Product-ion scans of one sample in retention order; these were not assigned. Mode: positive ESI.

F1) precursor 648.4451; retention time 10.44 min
strong (>30%): 648.444
weak (<5%): 447.296 621.423 389.254 505.339 563.380 438.290 380.249 467.312 409.270 496.331 525.352 117.093 438.792

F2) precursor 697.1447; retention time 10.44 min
strong (>30%): 697.143
weak (<5%): 117.092 447.296 409.268 389.254 679.464 424.274 453.295 467.310 395.255 505.339 175.135 621.419 419.264

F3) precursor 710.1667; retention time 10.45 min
strong (>30%): 706.809 706.473 447.296 707.142 505.336 389.253 679.463 117.093 475.306 621.421 563.381 446.289 707.474 417.268

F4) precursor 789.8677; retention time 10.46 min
strong (>30%): 789.867
weak (<5%): 117.092 389.246 175.134 534.343 679.462 505.327 621.412 563.368 737.503 447.292 133.088 476.300 157.122

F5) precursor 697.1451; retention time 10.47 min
strong (>30%): 697.144
weak (<5%): 117.093 447.298 505.340 424.278 482.319 679.468 621.424 175.136 453.298 419.266 389.254 438.290 511.337

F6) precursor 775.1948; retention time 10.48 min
strong (>30%): 775.194
weak (<5%): 117.092 175.136 157.126 99.082 454.289 133.087 679.463 467.313 737.498 468.303 447.295 726.496 475.312

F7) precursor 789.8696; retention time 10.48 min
strong (>30%): 789.869
weak (<5%): 563.372 447.289 117.093 621.415 505.331 389.250 737.504 175.135 679.460 534.342 157.123 99.081 438.291

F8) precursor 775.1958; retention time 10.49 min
strong (>30%): 775.195
weak (<5%): 117.093 175.136 563.382 512.331 541.351 447.298 454.290 737.508 483.310 115.077 621.425 679.463 570.378

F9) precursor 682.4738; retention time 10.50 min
strong (>30%): 682.470
medium (5-30%): 678.952
weak (<5%): 679.458 679.204 175.134 123.043 389.255 433.280 117.093 409.268 621.422 563.383 467.315 447.296

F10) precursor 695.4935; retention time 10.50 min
strong (>30%): 679.468 424.278 482.319 563.382 447.296 409.272 395.255 419.266 389.255 380.249 505.339 651.435 438.291 117.093

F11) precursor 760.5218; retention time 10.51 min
strong (>30%): 760.520
weak (<5%): 117.094 759.001 175.136 157.124 447.301 737.513 403.254 461.299 563.380 467.312 233.177 389.254 409.270

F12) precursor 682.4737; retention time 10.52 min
strong (>30%): 682.472
weak (<5%): 678.954 679.465 447.302 679.203 438.294 621.426 117.093 505.344 389.258 409.273 431.287 433.283 563.383

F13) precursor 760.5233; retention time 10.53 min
strong (>30%): 760.522
weak (<5%): 175.136 117.094 519.341 621.426 461.296 505.342 389.255 737.514 432.277 490.318 157.125 99.082 403.255

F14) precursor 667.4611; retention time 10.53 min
strong (>30%): 667.460
weak (<5%): 447.299 505.340 117.093 621.427 467.314 389.257 438.295 175.135 563.383 409.270 496.340 467.820 380.250

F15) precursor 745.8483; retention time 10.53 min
strong (>30%): 745.846
weak (<5%): 117.093 175.135 468.307 233.177 255.123 497.326 447.299 737.512 505.337 395.254 115.076 526.347 157.124

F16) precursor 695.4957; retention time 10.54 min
strong (>30%): 693.216 693.467 447.300 123.044 693.715 679.471 505.341 389.256 692.964 482.322 621.425 438.292 197.081 453.301

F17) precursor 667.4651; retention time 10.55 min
strong (>30%): 667.464
weak (<5%): 447.299 389.257 563.387 621.429 409.275 505.342 117.094 467.318 175.136 438.297 496.339 380.252 313.206

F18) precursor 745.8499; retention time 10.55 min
strong (>30%): 745.849
weak (<5%): 447.298 468.309 117.094 157.125 497.329 175.136 505.344 526.347 99.083 467.314 737.513 389.257 679.472

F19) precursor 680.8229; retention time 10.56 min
strong (>30%): 678.705 678.961 678.453 447.301 679.205
medium (5-30%): 431.288 389.258 489.331 438.296 505.344 433.284 563.388 117.094 621.431

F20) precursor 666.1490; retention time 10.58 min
strong (>30%): 447.302 438.297 467.319 621.430 409.274 505.344 389.259 563.385 496.340 117.094 380.254 331.217 525.360 351.230

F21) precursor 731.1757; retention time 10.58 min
strong (>30%): 731.175
weak (<5%): 117.093 175.137 446.295 389.258 505.340 679.474 447.303 417.273 409.272 467.319 695.469 405.254 475.316

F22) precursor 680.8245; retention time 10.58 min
strong (>30%): 678.705 678.958 678.457 447.299 489.329 389.258 621.433 431.288 679.205 467.318 505.342 563.391 117.094
medium (5-30%): 460.312

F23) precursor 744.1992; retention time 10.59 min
strong (>30%): 740.506 740.841 741.176 497.328 468.308 505.344 439.286 737.516 175.136 117.094 741.514 526.353 563.388 679.471

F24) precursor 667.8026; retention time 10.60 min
strong (>30%): 667.802
weak (<5%): 447.303 389.260 563.388 467.318 438.298 505.346 409.277 621.435 496.342 117.094 438.799 380.256 525.363

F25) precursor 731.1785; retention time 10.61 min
strong (>30%): 731.177
weak (<5%): 117.094 446.294 475.317 417.273 447.301 389.258 505.346 504.341 438.298 679.471 621.433 175.137 563.385

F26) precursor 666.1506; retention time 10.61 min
strong (>30%): 447.303 389.259 505.346 621.432 438.297 409.275 563.389 467.320 380.255 117.094 496.341 467.821 525.361 313.208

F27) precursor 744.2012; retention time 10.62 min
strong (>30%): 740.842 740.507 741.178 439.286 737.519 410.266 468.308 447.304 389.261 409.274 679.471 497.330 741.512 555.375

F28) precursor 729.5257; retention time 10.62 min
strong (>30%): 726.496 726.239 726.169 446.293 505.344 726.741 621.434 475.318 409.276 447.302 175.137
medium (5-30%): 438.296 725.837 117.094

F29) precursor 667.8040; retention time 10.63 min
strong (>30%): 667.804
weak (<5%): 447.305 438.298 621.434 389.262 467.321 505.347 409.278 380.256 563.390 496.341 525.364 117.095 175.137

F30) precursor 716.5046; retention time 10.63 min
strong (>30%): 716.503
weak (<5%): 714.985 453.304 447.304 667.808 482.325 424.282 621.430 175.137 438.298 467.320 668.138 117.094 511.345

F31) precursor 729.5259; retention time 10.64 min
strong (>30%): 726.498 726.172 475.318 725.834 679.478 726.241 417.272 447.304 446.295 117.094 388.254 504.339 695.470 621.432

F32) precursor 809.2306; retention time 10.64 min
strong (>30%): 809.229
weak (<5%): 99.083 117.094 157.127 621.427 548.368 123.045 175.138 447.288 795.565 133.091 563.385 505.342 760.528

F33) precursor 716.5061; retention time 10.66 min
strong (>30%): 716.505
weak (<5%): 714.988 424.284 453.304 117.094 482.326 679.482 438.301 389.261 447.305 511.348 477.316 540.370 467.323

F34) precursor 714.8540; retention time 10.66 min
strong (>30%): 453.305 175.138 467.322 679.478 447.304 389.261 482.326 117.095 667.804 709.487 424.287 621.441 395.261 563.394

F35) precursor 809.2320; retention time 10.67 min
strong (>30%): 809.232
weak (<5%): 505.337 117.094 679.475 447.295 175.137 389.250 157.127 233.181 621.425 563.381 795.565 99.084 737.513

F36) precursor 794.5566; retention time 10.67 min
strong (>30%): 794.557
weak (<5%): 157.127 745.859 175.138 117.095 99.084 446.298 439.293 115.079 447.309 562.384 512.340 746.193 737.523

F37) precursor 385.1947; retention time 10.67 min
strong (>30%): 255.128 123.046 183.068 121.065
medium (5-30%): 181.089 237.116 137.061 197.084 253.110 179.111 383.215 209.083 165.057 135.085

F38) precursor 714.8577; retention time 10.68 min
strong (>30%): 424.285 447.309 679.483 117.095 453.308 389.263 409.281 505.350 419.275 511.352 621.441 175.139 651.452 482.330

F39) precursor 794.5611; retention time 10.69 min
strong (>30%): 794.561
weak (<5%): 117.096 157.128 175.141 541.361 570.384 467.325 512.342 438.301 99.084 453.309 389.265 396.253 447.308

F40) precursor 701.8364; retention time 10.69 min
strong (>30%): 701.833
weak (<5%): 117.095 123.046 460.315 447.309 389.265 329.168 255.131 433.292 563.392 679.483 518.361 699.611 209.086

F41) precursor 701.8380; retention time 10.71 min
strong (>30%): 701.837
weak (<5%): 117.096 431.297 409.283 175.140 447.309 460.318 489.342 402.272 389.268 679.487 467.328 438.306 563.399

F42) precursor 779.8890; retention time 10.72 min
strong (>30%): 779.888
weak (<5%): 117.096 519.352 157.129 99.085 403.265 490.330 447.310 563.399 737.529 438.300 380.261 548.376 461.306

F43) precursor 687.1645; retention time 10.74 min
strong (>30%): 687.162
weak (<5%): 438.305 409.285 467.328 447.312 117.096 505.356 389.267 679.487 621.444 496.350 329.171 380.264 123.047

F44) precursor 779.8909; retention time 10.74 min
strong (>30%): 779.890
weak (<5%): 175.141 432.289 577.395 447.312 403.266 548.374 467.326 737.531 461.309 117.096 621.443 438.303 490.332

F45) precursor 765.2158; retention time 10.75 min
strong (>30%): 765.214
weak (<5%): 763.031 762.778 762.525 763.281 468.316 175.140 389.268 117.096 526.361 505.353 447.310 555.384 737.532

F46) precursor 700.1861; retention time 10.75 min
strong (>30%): 460.322 431.297 489.344 409.283 505.353 621.444 380.262 496.348 438.305 447.309 679.491 433.296 373.254 563.402

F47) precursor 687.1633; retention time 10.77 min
strong (>30%): 687.162
weak (<5%): 496.350 679.489 447.311 505.357 467.329 389.266 409.285 438.306 621.443 380.263 563.400 525.373 117.096

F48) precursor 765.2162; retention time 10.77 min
strong (>30%): 765.215
weak (<5%): 762.779 117.096 763.027 526.359 409.279 468.319 175.141 438.305 439.295 505.355 679.483 497.342 496.349

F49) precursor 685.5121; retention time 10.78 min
strong (>30%): 682.479 682.224 447.310 467.329 438.306 505.356 679.488 389.267 682.727 409.282 681.977 496.351 380.261 621.444

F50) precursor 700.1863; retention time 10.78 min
strong (>30%): 431.297 447.312 489.341 409.283 438.305 433.296 460.321 467.327 679.485 123.047 491.340 117.096 563.398 505.353

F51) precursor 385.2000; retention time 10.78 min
strong (>30%): 255.131 123.047 183.070 137.063 197.087
medium (5-30%): 121.067 181.090 237.118 179.077 179.114 195.108 209.084 193.090 385.200

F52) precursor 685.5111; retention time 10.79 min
strong (>30%): 682.478 409.284 438.307 447.311 467.330 679.487 505.357 682.225 621.443 389.268 496.350 682.728 563.401 681.976

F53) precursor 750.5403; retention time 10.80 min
strong (>30%): 750.539
weak (<5%): 475.324 467.327 701.841 417.281 505.356 533.369 737.533 117.096 446.305 504.349 679.487 409.283 563.398

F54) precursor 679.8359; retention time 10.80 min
strong (>30%): 438.307 409.285 447.311 467.327 389.267 505.356 380.262 496.350 525.374 438.809 621.443 351.239 563.399 117.096

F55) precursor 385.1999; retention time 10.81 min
strong (>30%): 255.132 123.047 183.071 181.091
medium (5-30%): 195.108 121.069 197.086 237.118 179.075 137.062 235.141 193.091 253.116 211.102

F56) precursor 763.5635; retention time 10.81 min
strong (>30%): 759.869 760.208 439.298 760.540 737.531 468.319 117.097 679.486 497.341 555.389 438.306 389.266 447.312 526.362

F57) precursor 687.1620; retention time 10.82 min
strong (>30%): 687.162
weak (<5%): 447.311 438.305 467.328 679.487 621.443 496.349 409.283 389.267 505.354 563.398 380.262 117.096 525.372

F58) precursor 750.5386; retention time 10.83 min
strong (>30%): 750.538
weak (<5%): 533.371 117.096 504.345 446.302 475.324 409.283 438.306 563.399 467.325 175.140 737.533 447.313 388.257

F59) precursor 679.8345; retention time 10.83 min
strong (>30%): 438.305 467.329 409.283 447.311 496.350 380.262 389.268 505.356 525.372 438.807 467.830 117.096 175.140 563.398

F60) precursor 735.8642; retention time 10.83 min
strong (>30%): 735.862
weak (<5%): 687.162 687.500 686.826 117.097 482.329 687.826 505.353 424.288 175.140 438.303 409.285 453.312 467.328

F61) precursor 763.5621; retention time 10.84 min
strong (>30%): 497.340 468.319 760.207 439.296 117.095 410.273 737.527 526.361 438.306 759.865 409.283 679.488 447.310 467.327

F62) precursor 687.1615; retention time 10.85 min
strong (>30%): 687.161
weak (<5%): 438.304 447.310 409.283 679.487 467.326 389.266 496.351 621.443 505.353 380.261 563.398 525.372 685.473

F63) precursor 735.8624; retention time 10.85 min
strong (>30%): 735.861
weak (<5%): 687.161 686.829 687.493 117.096 447.311 467.326 453.310 424.286 175.140 511.351 438.307 482.330 679.490

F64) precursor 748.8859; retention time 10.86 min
strong (>30%): 745.195 475.322 446.301 745.527 737.532 447.312 533.367 679.486 389.266 504.347 438.305 388.259 563.397 417.281

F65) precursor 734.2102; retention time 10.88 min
strong (>30%): 686.826 687.163 453.310 438.304 447.308 482.335 540.375 525.370 389.269 117.096 467.327 687.498 496.348 679.489

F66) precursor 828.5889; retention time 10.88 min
strong (>30%): 828.589
weak (<5%): 99.085 505.347 175.140 117.096 123.046 563.390 592.400 621.431 454.300 447.307 679.487 737.522 349.196

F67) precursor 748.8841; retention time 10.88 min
strong (>30%): 745.526 745.193 417.277 475.325 745.862 409.282 679.486 737.532 446.303 621.444 467.326 533.368 504.344 117.096

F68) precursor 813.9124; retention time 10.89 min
strong (>30%): 813.913
weak (<5%): 123.047 117.097 765.216 99.086 570.388 157.130 475.323 737.530 512.342 409.283 388.256 541.362 447.314

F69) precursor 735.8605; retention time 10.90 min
strong (>30%): 735.859
weak (<5%): 424.287 482.329 438.304 511.353 117.096 409.283 447.309 389.264 679.484 467.327 453.312 709.496 687.159

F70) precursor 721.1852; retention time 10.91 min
strong (>30%): 721.183
medium (5-30%): 718.748 718.997 718.497 719.250
weak (<5%): 719.500 438.303 460.318 447.312 175.137 409.281 117.096 431.294 679.483

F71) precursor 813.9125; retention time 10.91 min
strong (>30%): 813.911
weak (<5%): 157.130 737.528 117.095 87.048 396.256 467.324 679.484 570.390 512.344 453.310 447.311 541.367 483.324

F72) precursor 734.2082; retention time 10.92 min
strong (>30%): 482.331 453.310 117.096 679.483 438.303 389.266 511.354 395.266 447.310 687.159 424.290 496.349 409.281 651.450

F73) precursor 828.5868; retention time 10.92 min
strong (>30%): 828.586
weak (<5%): 505.338 563.388 99.085 534.359 175.139 679.478 476.312 467.328 795.570 117.095 621.436 592.399 447.301

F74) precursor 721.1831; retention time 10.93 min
strong (>30%): 721.182
weak (<5%): 718.747 718.995 718.495 719.248 460.314 489.342 719.498 117.096 518.361 447.309 409.281 123.046 402.273

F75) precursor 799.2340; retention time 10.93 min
strong (>30%): 799.234
weak (<5%): 750.531 123.045 233.182 432.282 438.308 461.306 447.309 505.349 117.096 446.299 374.239 496.349 468.314

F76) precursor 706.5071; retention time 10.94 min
strong (>30%): 706.506
weak (<5%): 467.325 389.265 409.282 679.480 447.309 438.304 496.344 505.354 438.804 117.095 329.168 197.086 687.159

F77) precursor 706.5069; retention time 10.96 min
strong (>30%): 706.507
weak (<5%): 467.325 447.309 438.304 505.355 409.281 496.347 679.482 389.265 621.439 117.096 380.259 563.399 175.139

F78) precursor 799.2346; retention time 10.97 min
strong (>30%): 799.235
weak (<5%): 117.095 490.329 461.308 432.288 403.264 438.306 795.571 467.323 737.534 679.490 548.371 175.139 577.396

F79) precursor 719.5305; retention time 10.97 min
strong (>30%): 460.318 489.338 447.308 467.325 438.303 496.347 431.294 402.273 409.283 117.095 175.140 679.484 389.265 563.395

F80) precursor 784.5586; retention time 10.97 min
strong (>30%): 784.559
weak (<5%): 735.861 736.195 175.140 123.047 735.523 467.322 497.340 526.361 468.318 117.097 447.306 439.291 736.526

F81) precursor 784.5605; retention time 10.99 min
strong (>30%): 784.559
weak (<5%): 497.339 117.096 389.264 468.317 439.294 410.273 467.326 409.279 475.321 175.140 737.531 526.358 438.301

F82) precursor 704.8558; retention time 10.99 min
strong (>30%): 447.309 438.304 467.325 409.282 679.485 496.348 389.265 380.259 621.438 563.395 409.784 505.355 525.369 438.807

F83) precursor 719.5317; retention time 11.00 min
strong (>30%): 438.303 460.318 409.283 389.266 467.327 447.308 431.296 489.338 496.346 117.097 402.273 547.381 679.486 433.294

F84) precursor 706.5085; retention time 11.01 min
strong (>30%): 706.508
weak (<5%): 438.304 409.282 447.310 467.325 496.349 389.265 505.354 679.488 621.441 380.259 563.396 438.806 467.826

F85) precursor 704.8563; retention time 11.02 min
strong (>30%): 438.304 467.326 447.310 409.282 496.348 679.485 389.267 505.354 380.262 563.399 525.369 117.096 621.441 438.808

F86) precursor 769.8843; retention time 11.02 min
strong (>30%): 769.884
weak (<5%): 766.529 766.277 417.279 721.185 720.852 721.519 446.302 475.323 766.779 737.523 753.531 175.141 504.350

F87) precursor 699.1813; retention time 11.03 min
strong (>30%): 696.735 438.304 467.325 409.282 696.984 447.310 496.348 389.266 696.483 525.371 380.259 438.806 496.850 679.484

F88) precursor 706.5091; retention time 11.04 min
strong (>30%): 706.508
weak (<5%): 438.305 409.282 467.326 447.310 496.349 679.484 505.353 389.266 621.442 563.397 525.369 380.260 467.827

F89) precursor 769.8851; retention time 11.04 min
strong (>30%): 769.884
weak (<5%): 504.346 117.096 475.323 447.310 766.529 766.279 766.777 721.188 467.325 438.304 562.389 446.302 533.370

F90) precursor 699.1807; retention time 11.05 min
strong (>30%): 438.305 467.326 409.283 447.310 496.348 696.735 380.260 696.987 389.266 525.370 696.482 438.805 117.095 409.784

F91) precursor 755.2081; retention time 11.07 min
strong (>30%): 755.208
weak (<5%): 706.844 706.508 706.174 511.353 453.309 707.177 438.304 482.333 467.328 395.268 424.287 366.245 389.262

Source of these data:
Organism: Mus musculus
Acquired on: maXis
Preparation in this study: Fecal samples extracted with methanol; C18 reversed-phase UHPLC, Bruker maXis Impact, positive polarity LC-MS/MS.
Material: feces
Extract: methanol
Method: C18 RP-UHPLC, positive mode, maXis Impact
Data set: SEED Mouse Fecal
